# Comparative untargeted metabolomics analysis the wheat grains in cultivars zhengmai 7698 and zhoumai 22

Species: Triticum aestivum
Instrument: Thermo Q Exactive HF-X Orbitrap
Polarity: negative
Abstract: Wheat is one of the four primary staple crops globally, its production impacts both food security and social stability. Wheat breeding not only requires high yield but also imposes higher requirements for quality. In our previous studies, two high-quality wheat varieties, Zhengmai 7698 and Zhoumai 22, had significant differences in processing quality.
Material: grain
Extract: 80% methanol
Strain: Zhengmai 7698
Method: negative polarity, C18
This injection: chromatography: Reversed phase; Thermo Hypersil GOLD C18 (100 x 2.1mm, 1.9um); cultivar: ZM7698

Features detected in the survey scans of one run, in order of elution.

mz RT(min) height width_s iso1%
330.982 6.58 2.5e6 41 -
394.976 6.58 2.3e6 5 -
533.024 6.58 1.0e6 27 -
629.026 6.59 1.4e6 25 -
237.150 6.59 1.4e6 3 -
567.008 6.59 1.2e6 29 -
515.033 6.59 1.1e6 25 -
661.032 6.59 1.1e6 24 -
550.995 6.59 1.0e6 27 -
426.982 6.59 1.0e6 28 -
373.046 6.60 3.0e6 7 -
439.020 6.60 2.3e6 62 -
433.030 6.60 1.7e6 72 -
505.339 6.60 1.5e6 8 -
344.979 6.60 1.2e6 15 -
524.999 6.60 1.1e6 27 -
289.181 6.61 3.6e6 6 -
377.159 6.61 2.6e6 4 -
361.287 6.61 1.4e6 4 -
299.026 6.61 1.1e6 3 -
381.226 6.62 5.2e6 5 24
331.153 6.62 4.1e6 4 -
255.079 6.63 2.4e6 4 -
353.234 6.63 1.4e6 4 -
449.214 6.63 1.2e6 2 -
331.189 6.64 3.1e6 5 -
211.134 6.64 1.1e6 3 -
325.202 6.65 6.0e6 5 20
445.183 6.65 3.6e6 5 -
220.147 6.65 3.0e6 4 -
209.118 6.65 2.8e6 5 -
347.184 6.65 2.5e6 4 -
513.170 6.65 2.4e6 5 -
291.197 6.65 1.9e6 7 -
185.118 6.65 1.6e6 5 -
429.151 6.65 1.5e6 3 -
581.158 6.65 1.4e6 4 -
265.148 6.65 1.1e6 11 -
547.001 6.65 1.0e6 30 -
221.155 6.66 6.8e6 4 18
